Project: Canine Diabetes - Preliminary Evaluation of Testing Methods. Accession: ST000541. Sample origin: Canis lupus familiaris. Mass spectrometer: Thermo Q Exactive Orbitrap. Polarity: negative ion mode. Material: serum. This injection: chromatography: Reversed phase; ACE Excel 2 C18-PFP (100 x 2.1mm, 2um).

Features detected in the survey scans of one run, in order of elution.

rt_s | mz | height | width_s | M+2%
4 | 240.9108 | 2.5e5 | 1 | -
4 | 184.9290 | 1.7e5 | 2 | -
4 | 198.9362 | 1.7e5 | 32 | -
4 | 320.8865 | 1.5e5 | 1 | -
4 | 140.9862 | 1.5e5 | 2 | -
4 | 107.0251 | 1.4e5 | 2 | -
4 | 111.0200 | 1.4e5 | 1 | -
4 | 125.0357 | 1.3e5 | 2 | -
4 | 145.9419 | 1.2e5 | 1 | -
4 | 152.0466 | 1.1e5 | 1 | -
4 | 95.0247 | 1.0e5 | 2 | -
4 | 186.9321 | 9.4e4 | 1 | -
4 | 140.9394 | 9.2e4 | 1 | -
4 | 207.9312 | 8.5e4 | 1 | -
4 | 130.0146 | 4.1e5 | 5 | -
4 | 84.0087 | 3.7e5 | 1 | -
4 | 114.0196 | 1.8e5 | 22 | -
4 | 141.0307 | 1.7e5 | 1 | -
4 | 99.0197 | 1.4e5 | 7 | -
4 | 98.0245 | 1.3e5 | 1 | -
4 | 123.0201 | 1.1e5 | 7 | -
4 | 157.0254 | 1.1e5 | 1 | -
4 | 155.9915 | 1.0e5 | 2 | -
4 | 102.0195 | 9.3e4 | 11 | -
4 | 96.0088 | 7.5e4 | 1 | -
4 | 153.0306 | 7.4e4 | 1 | -
4 | 139.0150 | 7.3e4 | 1 | -
4 | 86.0243 | 7.3e4 | 3 | -
5 | 188.9128 | 4.6e5 | 31 | -
5 | 232.9026 | 4.2e5 | 31 | 8
5 | 344.8798 | 9.7e4 | 11 | -
5 | 229.9157 | 9.0e4 | 3 | -
5 | 171.9105 | 7.5e4 | 3 | -
5 | 322.8978 | 2.4e5 | 32 | -
5 | 178.8839 | 1.9e5 | 12 | -
5 | 185.9131 | 1.7e5 | 2 | -
5 | 164.8360 | 2.3e5 | 10 | -
6 | 166.9243 | 1.2e5 | 21 | -
8 | 197.8078 | 1.8e5 | 8 | -
8 | 199.8049 | 8.6e4 | 6 | -
8 | 257.8190 | 7.1e4 | 20 | -
8 | 195.8108 | 1.6e5 | 7 | -
8 | 92.0066 | 1.5e5 | 5 | -
8 | 255.8219 | 7.2e4 | 31 | -
8 | 92.0250 | 5.6e5 | 9 | -
8 | 72.9925 | 5.0e5 | 33 | -
8 | 75.0082 | 1.3e5 | 34 | -
9 | 138.0309 | 1.3e5 | 10 | -
10 | 103.0146 | 1.8e5 | 32 | -
11 | 92.0066 | 1.6e5 | 3 | -
12 | 89.0100 | 1.5e5 | 5 | -
12 | 92.0066 | 1.7e5 | 5 | -
14 | 89.0100 | 1.5e5 | 3 | -
16 | 92.0249 | 2.9e5 | 4 | -
17 | 112.9990 | 2.6e5 | 31 | -
18 | 92.0066 | 1.7e5 | 3 | -
19 | 92.0249 | 2.1e5 | 1 | -
20 | 92.0250 | 1.8e5 | 1 | -
20 | 92.0066 | 1.6e5 | 1 | -
21 | 100.9879 | 8.3e4 | 8 | -
22 | 92.0250 | 1.5e5 | 2 | -
22 | 100.9879 | 9.7e4 | 11 | -
23 | 92.0250 | 1.3e5 | 1 | -
24 | 133.0142 | 1.2e5 | 30 | -
24 | 186.9648 | 1.4e5 | 32 | -
26 | 92.0066 | 1.7e5 | 6 | -
26 | 87.0084 | 3.2e5 | 32 | -
27 | 92.0066 | 1.5e5 | 1 | -
28 | 92.0066 | 1.7e5 | 1 | -
29 | 89.0095 | 1.7e5 | 8 | -
30 | 118.9985 | 5.2e5 | 32 | 3
30 | 178.9833 | 2.1e5 | 29 | -
30 | 88.9653 | 1.8e5 | 21 | -
30 | 134.9939 | 1.4e5 | 31 | -
30 | 92.0066 | 1.8e5 | 3 | -
30 | 148.9545 | 7.8e4 | 33 | -
32 | 196.9205 | 7.4e4 | 32 | -
32 | 92.0250 | 1.0e5 | 8 | -
33 | 232.9743 | 9.6e4 | 31 | -
33 | 93.0075 | 8.1e4 | 32 | -
33 | 96.9693 | 4.0e5 | 33 | -
33 | 92.0066 | 1.8e5 | 4 | -
33 | 195.8108 | 1.9e5 | 3 | -
34 | 197.8078 | 2.3e5 | 3 | -
34 | 199.8049 | 1.1e5 | 3 | -
34 | 298.9165 | 2.3e5 | 27 | -
34 | 204.9794 | 8.1e4 | 27 | -
35 | 205.8396 | 7.4e4 | 4 | -
36 | 262.9355 | 5.4e5 | 24 | 2
36 | 290.9480 | 4.4e5 | 3 | 14
36 | 302.8983 | 8.8e4 | 2 | -
36 | 208.9168 | 7.5e4 | 32 | -
36 | 246.9581 | 7.3e4 | 2 | -
36 | 146.9611 | 4.8e5 | 6 | -
36 | 172.9404 | 3.6e5 | 6 | -
36 | 216.9298 | 1.6e5 | 22 | -
36 | 256.9550 | 1.3e5 | 5 | -
36 | 148.9495 | 1.2e5 | 3 | -
36 | 150.9627 | 1.1e5 | 31 | -
36 | 176.8255 | 7.4e4 | 2 | -
36 | 168.8362 | 6.3e5 | 2 | -
36 | 164.9271 | 3.5e5 | 33 | -
36 | 304.9138 | 1.3e5 | 3 | -
36 | 130.9836 | 1.3e5 | 2 | -
36 | 288.9362 | 1.0e5 | 3 | -
36 | 127.0149 | 7.7e4 | 35 | -
36 | 418.9034 | 2.5e5 | 3 | -
36 | 284.9174 | 1.2e5 | 2 | -
36 | 204.9568 | 1.0e5 | 5 | -
36 | 222.9356 | 8.8e4 | 32 | -
36 | 180.8621 | 6.9e4 | 1 | -
37 | 240.9279 | 3.8e5 | 2 | -
37 | 146.9466 | 3.1e5 | 1 | -
37 | 150.9828 | 2.6e5 | 7 | -
37 | 224.9505 | 1.4e5 | 2 | -
37 | 148.9437 | 8.5e4 | 1 | -
37 | 530.8805 | 8.4e4 | 1 | -
37 | 286.9341 | 7.9e4 | 1 | -
37 | 148.9670 | 7.8e4 | 5 | -
37 | 352.9063 | 7.6e4 | 1 | -
37 | 97.0039 | 7.3e4 | 1 | -
37 | 228.9599 | 5.1e5 | 3 | -
37 | 310.9311 | 3.8e5 | 2 | -
37 | 226.9659 | 3.2e5 | 2 | -
37 | 308.9155 | 2.6e5 | 1 | -
37 | 164.9568 | 1.4e5 | 1 | -
37 | 236.9160 | 1.3e5 | 1 | -
37 | 440.8851 | 9.3e4 | 1 | -
37 | 172.9702 | 8.3e4 | 1 | -
37 | 222.9470 | 7.7e4 | 32 | -
37 | 446.9037 | 5.6e5 | 2 | -
37 | 334.9244 | 4.4e5 | 2 | -
37 | 268.9525 | 4.4e5 | 2 | -
37 | 378.9181 | 3.6e5 | 2 | 29
37 | 514.8943 | 2.6e5 | 2 | -
37 | 128.9804 | 2.4e5 | 2 | -
37 | 376.9032 | 2.2e5 | 1 | -
37 | 294.9532 | 2.0e5 | 2 | 25
37 | 178.9573 | 1.7e5 | 3 | -
37 | 582.8869 | 1.5e5 | 2 | -
37 | 304.9028 | 1.4e5 | 1 | -
37 | 340.9366 | 1.1e5 | 1 | -
37 | 430.9287 | 1.0e5 | 2 | -
37 | 123.9020 | 9.6e4 | 1 | -
37 | 184.9702 | 7.6e4 | 2 | -
37 | 394.8906 | 7.4e4 | 2 | -
37 | 199.9812 | 6.9e4 | 2 | -
37 | 536.8963 | 6.3e5 | 1 | -
37 | 358.9222 | 5.6e5 | 2 | 10
37 | 380.9041 | 4.9e5 | 2 | -
37 | 362.9405 | 2.6e5 | 2 | 19
37 | 446.8752 | 2.1e5 | 2 | -
37 | 514.8608 | 1.7e5 | 2 | -
37 | 718.8514 | 1.4e5 | 2 | -
37 | 378.8882 | 1.1e5 | 2 | -
37 | 336.9410 | 9.1e4 | 2 | -
37 | 155.9914 | 8.6e4 | 3 | -
37 | 498.9164 | 8.3e4 | 1 | -
37 | 448.8908 | 3.5e5 | 2 | -
37 | 584.8655 | 2.7e5 | 2 | -
37 | 720.8424 | 2.3e5 | 2 | -
37 | 114.9361 | 1.8e5 | 1 | -
37 | 292.9508 | 1.5e5 | 2 | -
37 | 116.9344 | 1.1e5 | 1 | -
37 | 854.8152 | 8.6e4 | 2 | -
38 | 648.8750 | 5.9e5 | 2 | 22
38 | 516.8781 | 3.3e5 | 2 | -
38 | 856.8185 | 1.6e5 | 2 | -
38 | 755.8505 | 1.5e5 | 2 | -
38 | 789.8438 | 1.5e5 | 2 | -
38 | 687.8603 | 1.3e5 | 2 | -
38 | 924.8076 | 1.2e5 | 2 | -
38 | 823.8389 | 1.1e5 | 2 | -
38 | 582.8477 | 1.0e5 | 2 | -
38 | 792.3540 | 9.5e4 | 2 | -
38 | 650.8348 | 8.8e4 | 2 | -
38 | 618.8612 | 8.6e4 | 1 | -
38 | 445.8681 | 7.1e4 | 2 | -
38 | 685.8596 | 7.0e4 | 1 | -
38 | 722.8569 | 5.8e5 | 2 | -
38 | 790.8451 | 4.9e5 | 2 | -
38 | 858.8320 | 4.2e5 | 2 | -
38 | 652.8543 | 2.5e5 | 2 | -
38 | 402.9110 | 2.3e5 | 2 | -
38 | 621.8842 | 1.6e5 | 2 | -
38 | 620.8764 | 1.6e5 | 2 | -
38 | 688.8647 | 1.5e5 | 2 | -
38 | 724.3674 | 1.2e5 | 2 | -
38 | 756.8518 | 1.2e5 | 1 | -
38 | 760.8537 | 9.6e4 | 2 | -
38 | 860.3416 | 9.3e4 | 2 | -
38 | 824.8373 | 9.3e4 | 2 | -
38 | 550.8715 | 8.3e4 | 2 | -
38 | 551.8801 | 7.4e4 | 1 | -
38 | 553.8954 | 7.4e4 | 1 | -
38 | 670.8505 | 7.2e4 | 2 | -
38 | 549.8647 | 7.1e4 | 1 | -
38 | 757.8593 | 2.6e5 | 2 | -
38 | 926.8204 | 2.6e5 | 2 | -
38 | 689.8718 | 2.5e5 | 2 | -
38 | 788.8309 | 2.1e5 | 2 | -
38 | 825.8474 | 2.0e5 | 2 | -
38 | 893.8348 | 1.8e5 | 2 | -
38 | 490.8653 | 1.2e5 | 2 | -
38 | 758.3601 | 1.1e5 | 2 | -
38 | 891.8279 | 9.6e4 | 2 | -
38 | 894.3364 | 9.6e4 | 1 | -
38 | 994.8068 | 9.3e4 | 2 | -
38 | 558.8849 | 9.2e4 | 2 | -
38 | 602.8464 | 8.6e4 | 2 | -
38 | 619.8685 | 7.8e4 | 2 | -
38 | 996.8220 | 3.9e5 | 2 | -
38 | 962.8285 | 3.6e5 | 2 | -
38 | 861.3493 | 2.8e5 | 2 | -
38 | 834.8417 | 2.7e5 | 2 | -
38 | 895.3428 | 2.4e5 | 2 | -
38 | 868.8348 | 2.4e5 | 2 | -
38 | 657.3865 | 2.0e5 | 2 | -
38 | 383.9238 | 8.3e4 | 2 | -
38 | 997.3222 | 6.9e4 | 1 | -
39 | 723.8647 | 3.6e5 | 2 | -
39 | 793.3617 | 3.3e5 | 2 | -
39 | 800.8481 | 3.2e5 | 2 | -
39 | 622.8913 | 3.2e5 | 2 | -
39 | 725.3742 | 3.0e5 | 2 | -
39 | 827.3554 | 2.8e5 | 2 | -
39 | 732.8617 | 2.8e5 | 2 | -
39 | 698.8668 | 2.0e5 | 2 | -
39 | 929.3378 | 2.0e5 | 2 | -
39 | 902.8283 | 1.9e5 | 2 | -
39 | 936.8205 | 1.7e5 | 2 | -
39 | 963.3302 | 1.3e5 | 2 | -
39 | 970.8151 | 1.1e5 | 1 | -
39 | 826.3472 | 9.1e4 | 1 | -
39 | 801.3489 | 8.3e4 | 1 | -
39 | 690.3721 | 8.0e4 | 2 | -
39 | 835.3426 | 7.3e4 | 1 | -
39 | 759.3679 | 3.4e5 | 2 | -
39 | 766.8537 | 3.2e5 | 2 | -
39 | 808.8354 | 2.7e5 | 2 | -
39 | 876.8233 | 2.0e5 | 1 | 20
39 | 833.8315 | 9.4e4 | 2 | -
39 | 664.8764 | 9.1e4 | 1 | -
39 | 140.9806 | 8.3e4 | 3 | -
39 | 961.8217 | 8.0e4 | 2 | -
39 | 869.3351 | 8.0e4 | 1 | -
39 | 538.8838 | 8.0e4 | 1 | -
39 | 767.3547 | 7.8e4 | 1 | -
39 | 738.8320 | 7.3e4 | 2 | -
39 | 765.8454 | 7.1e4 | 1 | -
39 | 320.8887 | 7.0e4 | 1 | -
39 | 798.8160 | 6.0e5 | 1 | -
39 | 400.9091 | 5.7e5 | 2 | -
39 | 604.8716 | 5.5e5 | 2 | 12
39 | 332.9217 | 5.5e5 | 2 | -
39 | 866.8040 | 5.1e5 | 1 | -
39 | 672.8594 | 4.2e5 | 1 | 17
39 | 934.7920 | 4.1e5 | 1 | -
39 | 727.8499 | 4.0e5 | 1 | -
39 | 761.8445 | 3.9e5 | 1 | -
39 | 693.8566 | 3.8e5 | 1 | -
39 | 264.9342 | 3.7e5 | 2 | -
39 | 740.8464 | 3.7e5 | 1 | -
39 | 795.8377 | 3.6e5 | 1 | -
39 | 863.8248 | 3.3e5 | 1 | -
39 | 829.8308 | 2.9e5 | 1 | -
39 | 897.8177 | 2.6e5 | 1 | -
39 | 691.3806 | 2.6e5 | 2 | -
39 | 659.8611 | 2.5e5 | 1 | -
39 | 931.8115 | 2.0e5 | 1 | -
39 | 625.8696 | 1.6e5 | 1 | -
39 | 113.9808 | 1.3e5 | 3 | -
39 | 796.3386 | 1.2e5 | 1 | -
39 | 762.3446 | 1.2e5 | 1 | -
39 | 944.8083 | 1.1e5 | 2 | -
39 | 98.9556 | 1.1e5 | 1 | -
39 | 965.8067 | 1.1e5 | 1 | -
39 | 456.8641 | 9.9e4 | 1 | -
39 | 692.8440 | 9.5e4 | 2 | -
39 | 298.9063 | 9.5e4 | 1 | -
39 | 388.8752 | 9.3e4 | 1 | -
39 | 864.3277 | 9.3e4 | 1 | -
39 | 728.3520 | 9.1e4 | 1 | -
39 | 196.9469 | 9.0e4 | 1 | -
39 | 769.8314 | 8.9e4 | 1 | -
39 | 208.9372 | 8.6e4 | 1 | -
39 | 624.8621 | 7.9e4 | 1 | -
39 | 524.8508 | 7.8e4 | 1 | -
39 | 898.3215 | 7.4e4 | 1 | -
39 | 166.9432 | 7.2e4 | 1 | -
39 | 188.9251 | 7.1e4 | 1 | -
39 | 232.9350 | 2.9e5 | 1 | -
39 | 882.7779 | 9.8e4 | 1 | -
39 | 746.8018 | 8.1e4 | 1 | -
39 | 256.9121 | 8.0e4 | 1 | -
39 | 736.7860 | 6.9e4 | 1 | -
39 | 580.8663 | 5.9e5 | 1 | -
39 | 719.8602 | 3.1e5 | 1 | -
39 | 685.8656 | 2.6e5 | 1 | -
39 | 128.9596 | 2.4e5 | 2 | -
39 | 918.8061 | 2.2e5 | 1 | -
39 | 852.8181 | 1.1e5 | 1 | -
39 | 678.8160 | 7.2e4 | 1 | -
39 | 638.8253 | 5.5e5 | 1 | -
39 | 244.8880 | 4.4e5 | 1 | -
39 | 304.9036 | 3.2e5 | 1 | -
39 | 236.9160 | 2.6e5 | 1 | -
39 | 516.8339 | 2.0e5 | 1 | -
39 | 176.9005 | 2.0e5 | 1 | -
39 | 246.8848 | 1.4e5 | 1 | -
39 | 498.8376 | 7.3e4 | 1 | -
40 | 146.9467 | 4.0e5 | 1 | -
40 | 368.8711 | 3.7e5 | 1 | -
40 | 494.8180 | 3.6e5 | 1 | -
40 | 154.9187 | 2.1e5 | 1 | -
40 | 148.9436 | 1.2e5 | 1 | -
40 | 484.7893 | 6.2e5 | 1 | -
40 | 610.7358 | 5.2e5 | 1 | -
40 | 538.7538 | 4.9e5 | 1 | -
40 | 606.7415 | 4.2e5 | 1 | -
40 | 426.8303 | 4.1e5 | 1 | -
40 | 668.6942 | 4.0e5 | 1 | -
40 | 666.6976 | 4.0e5 | 1 | -
40 | 596.7129 | 3.6e5 | 1 | -
40 | 724.6585 | 2.4e5 | 1 | -
40 | 660.6627 | 2.3e5 | 1 | -
40 | 734.6866 | 1.7e5 | 1 | -
40 | 312.8637 | 1.6e5 | 3 | -
40 | 498.7679 | 1.1e5 | 1 | -
40 | 556.7260 | 1.1e5 | 1 | -
40 | 614.6842 | 1.0e5 | 2 | -
40 | 528.7253 | 4.6e5 | 2 | -
40 | 592.6745 | 4.4e5 | 2 | -
40 | 656.6688 | 4.0e5 | 1 | -
40 | 206.9725 | 3.8e5 | 8 | -
40 | 658.6657 | 3.7e5 | 1 | -
40 | 586.6850 | 3.3e5 | 2 | -
40 | 534.7154 | 2.7e5 | 2 | -
40 | 602.7044 | 2.5e5 | 1 | -
40 | 716.6259 | 2.3e5 | 1 | -
40 | 714.6291 | 1.8e5 | 2 | -
40 | 610.6292 | 1.8e5 | 1 | -
40 | 619.6573 | 1.6e5 | 1 | -
40 | 418.7990 | 1.5e5 | 1 | -
40 | 654.6736 | 1.5e5 | 1 | -
40 | 832.5421 | 1.4e5 | 1 | -
40 | 764.5535 | 1.3e5 | 2 | -
40 | 648.6370 | 5.4e5 | 3 | -
40 | 646.6398 | 4.2e5 | 2 | -
40 | 650.6344 | 3.3e5 | 2 | -
40 | 706.5979 | 2.6e5 | 2 | -
40 | 292.8520 | 2.6e5 | 2 | -
40 | 476.7575 | 2.3e5 | 3 | -
40 | 824.5078 | 1.8e5 | 2 | -
40 | 555.6862 | 1.6e5 | 2 | -
40 | 551.6700 | 1.4e5 | 2 | -
40 | 642.6165 | 1.4e5 | 1 | -
40 | 820.5139 | 1.3e5 | 1 | -
40 | 766.5517 | 1.3e5 | 1 | -
40 | 826.5100 | 1.2e5 | 2 | -
40 | 607.6265 | 1.1e5 | 1 | -
40 | 677.6159 | 9.5e4 | 1 | -
41 | 636.6121 | 3.8e5 | 2 | -
41 | 350.8110 | 3.6e5 | 3 | -
41 | 408.7695 | 3.6e5 | 3 | -
41 | 224.8648 | 2.8e5 | 3 | -
41 | 158.9784 | 2.5e5 | 1 | -
41 | 816.4835 | 2.4e5 | 2 | -
41 | 663.5721 | 2.3e5 | 2 | -
41 | 822.5131 | 2.2e5 | 2 | -
41 | 594.5824 | 2.0e5 | 2 | -
41 | 639.6061 | 2.0e5 | 2 | -
41 | 634.5957 | 2.0e5 | 2 | -
41 | 708.5923 | 1.9e5 | 2 | -
41 | 503.6314 | 1.9e5 | 1 | -
41 | 569.6217 | 1.7e5 | 2 | -
41 | 583.6643 | 1.5e5 | 2 | -
41 | 594.6724 | 1.4e5 | 2 | -
41 | 505.6506 | 1.4e5 | 2 | -
41 | 565.6051 | 1.3e5 | 2 | -
41 | 683.5180 | 1.3e5 | 2 | -
41 | 673.5990 | 1.3e5 | 1 | -
41 | 677.5076 | 1.2e5 | 1 | -
41 | 802.4586 | 4.8e5 | 3 | -
41 | 574.6150 | 4.8e5 | 2 | -
41 | 686.5392 | 3.9e5 | 2 | 78
41 | 696.5685 | 3.7e5 | 2 | 74
41 | 633.5946 | 2.6e5 | 2 | -
41 | 575.6352 | 2.4e5 | 2 | -
41 | 507.6475 | 2.4e5 | 2 | -
41 | 609.6281 | 2.2e5 | 2 | -
41 | 653.5416 | 2.2e5 | 1 | -
41 | 624.5624 | 2.1e5 | 1 | -
41 | 517.6753 | 2.0e5 | 2 | -
41 | 808.4587 | 1.9e5 | 2 | -
41 | 289.8617 | 1.9e5 | 2 | -
41 | 632.5883 | 1.8e5 | 1 | -
41 | 605.6119 | 1.8e5 | 2 | -
41 | 704.5994 | 1.8e5 | 2 | -
41 | 608.6345 | 1.7e5 | 2 | -
